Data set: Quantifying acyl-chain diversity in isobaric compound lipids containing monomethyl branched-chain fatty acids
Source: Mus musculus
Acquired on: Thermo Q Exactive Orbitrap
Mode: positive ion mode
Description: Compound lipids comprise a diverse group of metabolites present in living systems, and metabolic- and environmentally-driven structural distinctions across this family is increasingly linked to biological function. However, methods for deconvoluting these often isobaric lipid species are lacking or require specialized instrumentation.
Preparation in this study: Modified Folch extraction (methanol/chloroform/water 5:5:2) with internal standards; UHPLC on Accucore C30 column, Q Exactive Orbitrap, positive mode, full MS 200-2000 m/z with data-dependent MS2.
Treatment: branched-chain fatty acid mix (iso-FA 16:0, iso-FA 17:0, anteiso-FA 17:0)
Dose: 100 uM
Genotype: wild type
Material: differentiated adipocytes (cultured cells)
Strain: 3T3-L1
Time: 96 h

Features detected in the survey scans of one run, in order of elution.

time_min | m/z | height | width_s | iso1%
14.84 | 853.7232 | 3.2e5 | 2 | 58
14.84 | 827.7075 | 3.1e5 | 2 | 67
14.84 | 682.5957 | 2.3e5 | 4 | -
14.84 | 575.5017 | 2.3e5 | 3 | -
14.90 | 822.7527 | 9.8e5 | 2 | 54
14.90 | 820.7371 | 9.7e5 | 2 | 56
14.90 | 846.7528 | 4.7e5 | 2 | 60
14.90 | 818.7219 | 3.1e5 | 2 | 54
14.90 | 794.7219 | 3.0e5 | 2 | 65
14.90 | 792.7066 | 2.2e5 | 2 | 52
14.93 | 820.7378 | 1.2e6 | 2 | 57
14.93 | 822.7529 | 1.2e6 | 2 | 56
14.93 | 849.7723 | 6.5e5 | 2 | -
14.93 | 794.7222 | 4.4e5 | 2 | 47
14.93 | 818.7223 | 3.7e5 | 2 | 68
14.93 | 792.7061 | 3.4e5 | 2 | 45
14.93 | 829.7973 | 2.3e5 | 2 | -
14.94 | 417.3760 | 3.4e5 | 8 | -
14.95 | 393.2961 | 4.2e5 | 4 | 32
14.95 | 259.1899 | 2.5e5 | 8 | 19
14.96 | 416.3725 | 1.4e6 | 8 | -
14.96 | 371.3149 | 1.4e6 | 8 | 25
15.01 | 850.7831 | 1.7e6 | 2 | 52
15.01 | 846.7533 | 1.3e6 | 2 | 64
15.01 | 818.7223 | 9.5e5 | 2 | 54
15.01 | 794.7214 | 9.1e5 | 2 | 55
15.01 | 876.7999 | 8.8e5 | 2 | 61
15.01 | 874.7842 | 7.1e5 | 2 | 65
15.01 | 792.7064 | 6.2e5 | 3 | 48
15.01 | 829.7956 | 5.5e5 | 2 | 55
15.01 | 836.7682 | 5.1e5 | 3 | 47
15.01 | 834.7528 | 4.2e5 | 2 | 54
15.01 | 808.7371 | 3.5e5 | 3 | 40
15.01 | 827.7808 | 3.4e5 | 2 | 58
15.01 | 857.8275 | 3.0e5 | 2 | 56
15.01 | 855.8122 | 2.8e5 | 3 | 70
15.01 | 864.7981 | 2.5e5 | 2 | 60
15.01 | 806.7226 | 2.1e5 | 3 | 44
15.01 | 872.7682 | 2.1e5 | 4 | 57
15.03 | 825.7707 | 2.3e5 | 1 | -
15.06 | 821.7407 | 5.7e5 | 2 | -
15.06 | 794.7219 | 3.7e5 | 2 | -
15.06 | 818.7222 | 3.6e5 | 2 | -
15.06 | 825.7713 | 2.4e5 | 2 | -
15.06 | 792.7062 | 2.3e5 | 2 | -
15.06 | 836.7689 | 2.1e5 | 2 | -
15.14 | 822.7525 | 1.8e6 | 1 | 57
15.14 | 820.7377 | 1.6e6 | 1 | 58
15.14 | 848.7685 | 1.5e6 | 1 | 63
15.14 | 850.7831 | 1.1e6 | 1 | 55
15.14 | 846.7530 | 7.7e5 | 1 | 56
15.14 | 876.7995 | 6.3e5 | 1 | 57
15.14 | 794.7218 | 5.7e5 | 1 | -
15.14 | 818.7220 | 5.0e5 | 1 | 71
15.14 | 874.7851 | 3.9e5 | 1 | 75
15.14 | 792.7059 | 3.8e5 | 2 | -
15.14 | 829.7958 | 3.1e5 | 1 | -
15.14 | 834.7529 | 2.9e5 | 1 | -
15.14 | 796.7364 | 2.7e5 | 2 | -
15.19 | 850.7832 | 1.3e6 | 2 | 53
15.19 | 846.7527 | 9.4e5 | 3 | 60
15.19 | 794.7213 | 6.7e5 | 3 | -
15.19 | 876.7993 | 6.5e5 | 3 | -
15.19 | 874.7845 | 5.3e5 | 2 | -
15.19 | 792.7056 | 4.7e5 | 3 | -
15.19 | 819.7250 | 3.9e5 | 3 | -
15.19 | 701.6179 | 3.1e5 | 7 | 53
15.19 | 796.7359 | 3.0e5 | 3 | 56
15.19 | 857.8273 | 2.8e5 | 4 | -
15.19 | 855.8125 | 2.7e5 | 4 | 75
15.19 | 827.7801 | 2.6e5 | 3 | 59
15.20 | 836.7681 | 4.1e5 | 2 | 47
15.20 | 829.7959 | 3.6e5 | 2 | 60
15.20 | 808.7369 | 2.2e5 | 3 | -
15.21 | 818.7217 | 7.5e5 | 3 | -
15.21 | 834.7528 | 3.1e5 | 3 | -
15.21 | 793.7097 | 2.6e5 | 3 | -
15.25 | 822.7527 | 1.7e6 | 2 | 59
15.25 | 820.7373 | 1.7e6 | 2 | 59
15.25 | 848.7681 | 1.4e6 | 1 | 69
15.25 | 850.7831 | 1.1e6 | 2 | 47
15.25 | 846.7526 | 7.5e5 | 2 | 55
15.25 | 818.7216 | 6.2e5 | 2 | -
15.25 | 876.7993 | 6.1e5 | 2 | -
15.25 | 794.7217 | 5.2e5 | 2 | 66
15.25 | 874.7845 | 4.2e5 | 2 | 76
15.25 | 792.7058 | 4.2e5 | 3 | 52
15.25 | 829.7965 | 3.9e5 | 2 | -
15.25 | 836.7676 | 2.9e5 | 2 | -
15.25 | 878.8121 | 2.9e5 | 3 | -
15.25 | 834.7531 | 2.4e5 | 2 | -
15.25 | 862.7835 | 2.3e5 | 2 | -
15.27 | 702.2120 | 7.1e5 | 6 | 55
15.29 | 666.3672 | 7.1e5 | 8 | 37
15.29 | 621.3092 | 5.7e5 | 7 | 35
15.29 | 723.4327 | 2.7e5 | 9 | 33
15.31 | 436.3727 | 2.2e5 | 36 | -
15.31 | 722.4295 | 6.4e5 | 8 | -
15.31 | 708.4139 | 5.0e5 | 8 | 46
15.33 | 846.7530 | 1.5e6 | 1 | 60
15.33 | 818.7217 | 1.1e6 | 1 | 54
15.33 | 794.7211 | 1.1e6 | 1 | 66
15.33 | 876.7992 | 9.4e5 | 1 | 58
15.33 | 792.7058 | 7.9e5 | 1 | 58
15.33 | 829.7961 | 7.1e5 | 1 | 43
15.33 | 874.7843 | 7.0e5 | 1 | 62
15.33 | 834.7526 | 5.3e5 | 2 | 59
15.33 | 836.7681 | 4.8e5 | 1 | 65
15.33 | 827.7808 | 4.2e5 | 1 | -
15.33 | 857.8266 | 3.8e5 | 1 | 55
15.33 | 855.8121 | 3.8e5 | 2 | -
15.33 | 808.7368 | 3.4e5 | 2 | -
15.33 | 862.7841 | 3.3e5 | 2 | 61
15.33 | 864.7984 | 2.5e5 | 1 | 52
15.33 | 825.6928 | 2.5e5 | 1 | 62
15.33 | 806.7216 | 2.4e5 | 3 | -
15.33 | 872.7669 | 2.4e5 | 2 | -
15.33 | 549.4863 | 2.2e5 | 2 | -
15.39 | 851.7874 | 7.0e5 | 5 | -
15.39 | 874.7843 | 5.7e5 | 4 | -
15.39 | 877.8025 | 4.9e5 | 4 | 82
15.39 | 836.7679 | 3.9e5 | 4 | 59
15.39 | 855.8124 | 2.9e5 | 5 | -
15.39 | 825.6929 | 2.4e5 | 4 | -
15.41 | 850.7831 | 1.6e6 | 4 | -
15.41 | 846.7528 | 9.6e5 | 4 | 58
15.41 | 876.7993 | 7.7e5 | 4 | -
15.41 | 818.7218 | 7.3e5 | 4 | 51
15.41 | 794.7212 | 7.0e5 | 4 | 55
15.41 | 792.7057 | 4.2e5 | 2 | 68
15.41 | 875.7871 | 4.1e5 | 3 | -
15.41 | 829.7964 | 4.0e5 | 3 | 59
15.41 | 852.7943 | 3.7e5 | 4 | 51
15.41 | 834.7527 | 3.3e5 | 4 | 60
15.41 | 808.7371 | 2.7e5 | 5 | 51
15.41 | 862.7835 | 2.6e5 | 2 | 58
15.41 | 827.7802 | 2.5e5 | 4 | -
15.41 | 857.8268 | 2.3e5 | 5 | -
15.43 | 438.3473 | 1.5e6 | 140 | -
15.44 | 422.3255 | 9.8e5 | 156 | -
15.45 | 543.2230 | 2.1e5 | 92 | -
15.47 | 368.4241 | 2.4e5 | 13 | -
15.48 | 792.7060 | 3.4e5 | 2 | 61
15.49 | 822.7523 | 1.6e6 | 2 | 52
15.49 | 820.7373 | 1.4e6 | 2 | 52
15.49 | 846.7526 | 5.9e5 | 2 | 61
15.49 | 818.7218 | 4.7e5 | 2 | -
15.49 | 825.7712 | 2.9e5 | 2 | -
15.49 | 829.7965 | 2.7e5 | 2 | -
15.49 | 795.7254 | 2.6e5 | 2 | 79
15.49 | 836.7672 | 2.6e5 | 2 | -
15.49 | 875.7872 | 2.3e5 | 2 | -
15.53 | 391.2570 | 4.3e5 | 140 | 20
15.54 | 391.3048 | 3.1e5 | 57 | -
15.57 | 430.2428 | 9.6e5 | 186 | -
15.60 | 846.7529 | 1.5e6 | 4 | 59
15.60 | 818.7220 | 1.2e6 | 4 | 43
15.60 | 876.7993 | 1.1e6 | 4 | 63
15.60 | 794.7215 | 1.0e6 | 4 | 60
15.60 | 874.7840 | 9.3e5 | 5 | 60
15.60 | 829.7958 | 6.9e5 | 4 | 51
15.60 | 836.7678 | 6.4e5 | 3 | 55
15.60 | 792.7058 | 6.4e5 | 5 | -
15.60 | 834.7526 | 5.2e5 | 4 | 68
15.60 | 827.7804 | 4.5e5 | 4 | 56
15.60 | 855.8123 | 4.4e5 | 5 | 55
15.60 | 862.7843 | 3.7e5 | 6 | -
15.60 | 864.7995 | 3.7e5 | 3 | 47
15.60 | 808.7366 | 3.4e5 | 6 | 54
15.60 | 797.7406 | 2.9e5 | 3 | -
15.60 | 872.7678 | 2.6e5 | 4 | 61
15.60 | 806.7219 | 2.5e5 | 3 | -
15.60 | 902.8137 | 2.3e5 | 6 | -
15.60 | 903.8168 | 2.1e5 | 3 | -
15.63 | 857.8271 | 3.4e5 | 5 | -
15.63 | 436.3097 | 2.1e5 | 26 | -
15.65 | 850.7830 | 1.7e6 | 1 | 48
15.65 | 846.7527 | 1.1e6 | 1 | 55
15.65 | 818.7216 | 8.2e5 | 1 | -
15.65 | 794.7215 | 8.2e5 | 1 | 60
15.65 | 876.7995 | 7.0e5 | 1 | 65
15.65 | 829.7961 | 6.1e5 | 1 | -
15.65 | 796.7366 | 4.2e5 | 1 | -
15.65 | 875.7871 | 4.2e5 | 1 | -
15.66 | 415.2716 | 9.2e5 | 191 | -
15.70 | 391.2622 | 3.6e5 | 54 | -
15.71 | 874.7840 | 1.5e6 | 2 | 67
15.71 | 792.7061 | 1.3e6 | 2 | 55
15.71 | 829.7962 | 1.2e6 | 2 | 56
15.71 | 836.7679 | 1.1e6 | 2 | 60
15.71 | 796.7362 | 9.6e5 | 2 | 52
15.71 | 834.7524 | 9.4e5 | 2 | 55
15.71 | 827.7802 | 8.1e5 | 2 | 49
15.71 | 855.8120 | 8.0e5 | 2 | 58
15.71 | 808.7368 | 7.3e5 | 2 | 50
15.71 | 864.7988 | 6.8e5 | 2 | 42
15.71 | 862.7838 | 6.5e5 | 2 | 73
15.71 | 872.7677 | 4.3e5 | 2 | 64
15.71 | 904.8290 | 3.8e5 | 2 | 69
15.71 | 844.7370 | 3.7e5 | 2 | 56
15.71 | 766.6901 | 3.5e5 | 2 | 52
15.71 | 896.7673 | 3.0e5 | 3 | 84
15.71 | 827.7085 | 2.7e5 | 3 | 56
15.71 | 883.8427 | 2.7e5 | 3 | -
15.71 | 801.7655 | 2.6e5 | 2 | -
15.71 | 790.6901 | 2.6e5 | 4 | -
15.71 | 900.7986 | 2.6e5 | 4 | -
15.71 | 860.7680 | 2.3e5 | 2 | 78
15.71 | 577.5179 | 2.3e5 | 4 | -
15.72 | 857.8269 | 8.4e5 | 2 | 51
15.72 | 902.8150 | 4.9e5 | 2 | 62
15.72 | 806.7215 | 4.3e5 | 2 | 44
15.72 | 549.4864 | 3.6e5 | 3 | -
15.72 | 371.3149 | 3.6e5 | 66 | -
15.72 | 825.6931 | 3.5e5 | 3 | 54
15.72 | 853.7233 | 3.4e5 | 2 | 38
15.72 | 810.7511 | 3.3e5 | 2 | 48
15.72 | 890.8141 | 3.1e5 | 3 | 59
15.72 | 894.7529 | 2.8e5 | 2 | -
15.72 | 870.7531 | 2.5e5 | 2 | 68
15.72 | 832.7368 | 2.4e5 | 3 | 57
15.72 | 892.8303 | 2.3e5 | 2 | -
15.73 | 261.1479 | 5.3e5 | 110 | -
15.73 | 416.3727 | 2.3e5 | 56 | -
15.73 | 454.2922 | 2.3e5 | 61 | -
15.74 | 391.3100 | 4.1e5 | 103 | -
15.75 | 435.3212 | 1.0e6 | 246 | -
15.77 | 431.2372 | 2.3e5 | 100 | -
15.78 | 394.2916 | 2.5e5 | 114 | -
15.80 | 850.7833 | 1.8e6 | 3 | 53
15.80 | 846.7529 | 1.1e6 | 3 | 63
15.80 | 794.7214 | 9.4e5 | 3 | 47
15.80 | 876.7995 | 9.3e5 | 3 | 53
15.80 | 818.7218 | 8.2e5 | 3 | 56
15.80 | 874.7838 | 6.9e5 | 3 | 61
15.80 | 829.7960 | 5.8e5 | 3 | 50
15.80 | 836.7683 | 5.4e5 | 3 | 48
15.80 | 792.7058 | 5.0e5 | 3 | 66
15.80 | 878.8130 | 4.7e5 | 2 | -
15.80 | 796.7367 | 3.9e5 | 3 | 57
15.80 | 834.7528 | 3.8e5 | 3 | 66
15.80 | 855.8120 | 3.7e5 | 3 | 59
15.80 | 857.8280 | 3.6e5 | 2 | 50
15.80 | 862.7843 | 3.2e5 | 3 | 40
15.80 | 808.7364 | 2.8e5 | 3 | 48
15.80 | 864.7991 | 2.6e5 | 3 | -
15.80 | 831.8099 | 2.6e5 | 3 | -
15.80 | 827.7812 | 2.4e5 | 3 | 82
15.86 | 808.7373 | 2.5e5 | 3 | 74
15.87 | 846.7531 | 1.4e6 | 3 | 52
15.87 | 818.7220 | 1.0e6 | 1 | 51
15.87 | 876.7993 | 1.0e6 | 3 | 66
15.87 | 794.7216 | 9.7e5 | 3 | 56
15.87 | 874.7844 | 6.6e5 | 3 | 63
15.87 | 792.7060 | 6.4e5 | 1 | 54
15.87 | 836.7685 | 5.8e5 | 2 | 64
15.87 | 829.7965 | 5.7e5 | 3 | 57
15.87 | 834.7529 | 5.1e5 | 3 | 73
15.87 | 796.7365 | 4.9e5 | 3 | 53
15.87 | 827.7808 | 4.1e5 | 1 | -
15.87 | 857.8273 | 3.9e5 | 3 | 60
15.87 | 855.8123 | 3.2e5 | 3 | -
15.87 | 862.7843 | 3.2e5 | 3 | 78
15.87 | 864.7992 | 2.9e5 | 3 | 58
15.87 | 806.7222 | 2.2e5 | 3 | -
15.93 | 876.7995 | 1.5e6 | 2 | 53
15.93 | 818.7219 | 1.3e6 | 1 | 54
15.93 | 794.7215 | 1.2e6 | 2 | 56
15.93 | 874.7846 | 1.1e6 | 1 | 58
15.93 | 829.7966 | 8.8e5 | 1 | 59
15.93 | 836.7681 | 8.8e5 | 2 | 48
15.93 | 792.7060 | 7.4e5 | 1 | 46
15.93 | 834.7528 | 6.7e5 | 2 | 64
15.93 | 796.7359 | 6.2e5 | 2 | 54
15.93 | 855.8117 | 5.6e5 | 2 | 51
15.93 | 827.7810 | 5.2e5 | 2 | -
15.93 | 862.7837 | 5.2e5 | 2 | 56
15.93 | 857.8269 | 4.8e5 | 1 | 67
15.93 | 864.7997 | 4.0e5 | 2 | -
15.93 | 368.4242 | 3.7e5 | 50 | -
15.93 | 808.7365 | 3.6e5 | 2 | 59
15.93 | 872.7674 | 3.2e5 | 2 | 59
15.93 | 902.8150 | 2.9e5 | 3 | 70
15.93 | 806.7218 | 2.6e5 | 2 | -
15.93 | 853.7239 | 2.5e5 | 2 | 59
15.93 | 810.7515 | 2.4e5 | 3 | -
15.93 | 827.7073 | 2.3e5 | 3 | -
15.93 | 844.7384 | 2.2e5 | 3 | 70
15.93 | 549.4868 | 2.1e5 | 2 | -
15.95 | 423.3286 | 3.2e5 | 113 | -
15.95 | 821.7406 | 7.0e5 | 2 | -
15.95 | 847.7559 | 3.2e5 | 2 | -
15.98 | 846.7528 | 1.6e6 | 1 | 54
15.98 | 876.7997 | 1.1e6 | 1 | 65
15.98 | 794.7212 | 1.0e6 | 1 | 57
15.98 | 818.7218 | 1.0e6 | 1 | 58
15.98 | 874.7841 | 8.8e5 | 1 | 63
15.98 | 829.7963 | 6.7e5 | 2 | 63
15.98 | 792.7060 | 6.7e5 | 2 | 56
15.98 | 836.7674 | 6.3e5 | 1 | 57
15.98 | 796.7360 | 5.4e5 | 2 | 47
15.98 | 834.7528 | 5.0e5 | 2 | -
15.98 | 857.8271 | 4.1e5 | 1 | 63
15.98 | 855.8119 | 4.1e5 | 2 | -
15.98 | 864.7985 | 4.0e5 | 1 | -
15.98 | 827.7799 | 4.0e5 | 1 | -
15.98 | 862.7830 | 3.9e5 | 1 | -
15.98 | 808.7368 | 3.9e5 | 2 | -
15.98 | 827.7078 | 2.8e5 | 1 | -
15.98 | 872.7676 | 2.7e5 | 2 | -
15.98 | 825.6930 | 2.5e5 | 1 | -
15.98 | 806.7220 | 2.5e5 | 2 | -
15.98 | 904.8281 | 2.3e5 | 2 | -
15.98 | 853.7232 | 2.1e5 | 2 | -
16.07 | 876.7990 | 1.7e6 | 2 | 59
16.07 | 794.7214 | 1.5e6 | 2 | 50
16.07 | 818.7222 | 1.4e6 | 2 | 52
16.07 | 874.7845 | 1.2e6 | 2 | 66
16.07 | 829.7964 | 9.5e5 | 2 | 55
16.07 | 792.7065 | 9.0e5 | 2 | 40
16.07 | 836.7679 | 8.1e5 | 2 | 57
16.07 | 834.7527 | 7.6e5 | 2 | 56
16.07 | 796.7362 | 7.0e5 | 2 | 53
16.07 | 857.8268 | 6.3e5 | 2 | 63
16.07 | 855.8121 | 5.9e5 | 2 | 60
16.07 | 864.7991 | 5.7e5 | 2 | 48
16.07 | 827.7809 | 5.4e5 | 2 | 70
16.07 | 862.7837 | 5.2e5 | 2 | 72
16.07 | 808.7374 | 4.8e5 | 3 | 62
16.07 | 872.7676 | 3.5e5 | 2 | 62
16.07 | 902.8154 | 3.2e5 | 2 | 66
16.07 | 549.4863 | 2.9e5 | 3 | -
16.07 | 810.7519 | 2.9e5 | 3 | -
16.07 | 806.7223 | 2.8e5 | 3 | 60
16.07 | 825.6930 | 2.7e5 | 3 | -
16.07 | 766.6895 | 2.6e5 | 3 | 49
16.07 | 904.8300 | 2.6e5 | 2 | 83
16.07 | 827.7080 | 2.5e5 | 3 | 63
16.07 | 801.7656 | 2.5e5 | 3 | -
16.07 | 853.7239 | 2.4e5 | 2 | -
16.07 | 896.7672 | 2.3e5 | 4 | -
16.07 | 844.7375 | 2.2e5 | 2 | -
16.19 | 792.7058 | 2.7e5 | 1 | 54
16.20 | 821.7411 | 9.6e5 | 2 | -
16.20 | 849.7721 | 9.6e5 | 2 | -
16.20 | 824.7666 | 7.9e5 | 2 | 45
16.20 | 851.7878 | 7.8e5 | 2 | 40
16.20 | 818.7221 | 4.8e5 | 2 | -
16.20 | 874.7850 | 4.7e5 | 2 | -
16.20 | 836.7688 | 3.4e5 | 2 | 63
16.20 | 829.7964 | 3.1e5 | 2 | -
16.20 | 796.7370 | 2.9e5 | 2 | -
16.20 | 795.7255 | 2.9e5 | 2 | -
16.20 | 857.8270 | 2.3e5 | 2 | 58
16.23 | 836.7681 | 3.2e5 | 2 | -
16.30 | 850.7834 | 1.4e6 | 1 | 61
16.30 | 846.7533 | 8.2e5 | 1 | 64
16.30 | 876.8004 | 7.7e5 | 1 | 59
16.30 | 794.7212 | 6.3e5 | 1 | 57
16.30 | 818.7223 | 5.6e5 | 1 | 52
16.30 | 874.7845 | 5.3e5 | 1 | 61
16.30 | 829.7961 | 4.7e5 | 1 | 48
16.30 | 836.7680 | 4.2e5 | 1 | 52
16.30 | 878.8139 | 4.1e5 | 2 | -
16.30 | 792.7060 | 3.8e5 | 1 | 46
16.30 | 796.7360 | 3.3e5 | 1 | 48
16.30 | 834.7527 | 2.7e5 | 2 | 59
16.30 | 857.8276 | 2.4e5 | 1 | 52
16.30 | 827.7809 | 2.3e5 | 1 | 58
16.30 | 862.7837 | 2.2e5 | 2 | 71
16.30 | 808.7367 | 2.2e5 | 1 | 56
16.30 | 855.8126 | 2.2e5 | 2 | 65
16.30 | 864.7994 | 2.1e5 | 2 | 70
16.35 | 820.7376 | 7.2e5 | 2 | -
16.35 | 851.7874 | 3.6e5 | 2 | -
16.35 | 824.7663 | 3.1e5 | 2 | -
16.39 | 846.7533 | 1.1e6 | 3 | 55
16.39 | 794.7221 | 7.5e5 | 3 | 61
16.39 | 818.7225 | 7.3e5 | 3 | 65
16.39 | 836.7683 | 5.2e5 | 3 | 49
16.39 | 862.7848 | 3.4e5 | 3 | -
16.39 | 855.8124 | 3.1e5 | 3 | 70
16.39 | 808.7377 | 2.8e5 | 3 | -
16.40 | 876.8000 | 9.4e5 | 3 | 61
16.40 | 874.7845 | 6.5e5 | 3 | 57
16.40 | 829.7969 | 4.6e5 | 3 | 61
16.40 | 834.7535 | 4.1e5 | 3 | 53
16.40 | 796.7367 | 3.9e5 | 3 | 52
16.40 | 792.7063 | 3.9e5 | 3 | 69
16.40 | 857.8277 | 3.3e5 | 3 | -
16.40 | 827.7813 | 2.7e5 | 3 | 62
16.40 | 864.7993 | 2.6e5 | 3 | -
16.43 | 219.1739 | 2.6e5 | 6 | -
16.44 | 829.5840 | 3.7e5 | 5 | 57
16.44 | 822.4808 | 3.4e5 | 6 | 54
16.45 | 806.5064 | 2.1e5 | 5 | -
16.45 | 846.7529 | 1.7e6 | 2 | 60
16.45 | 876.7994 | 1.4e6 | 2 | 63
16.45 | 794.7218 | 1.2e6 | 2 | 51
16.45 | 818.7222 | 1.1e6 | 2 | 55
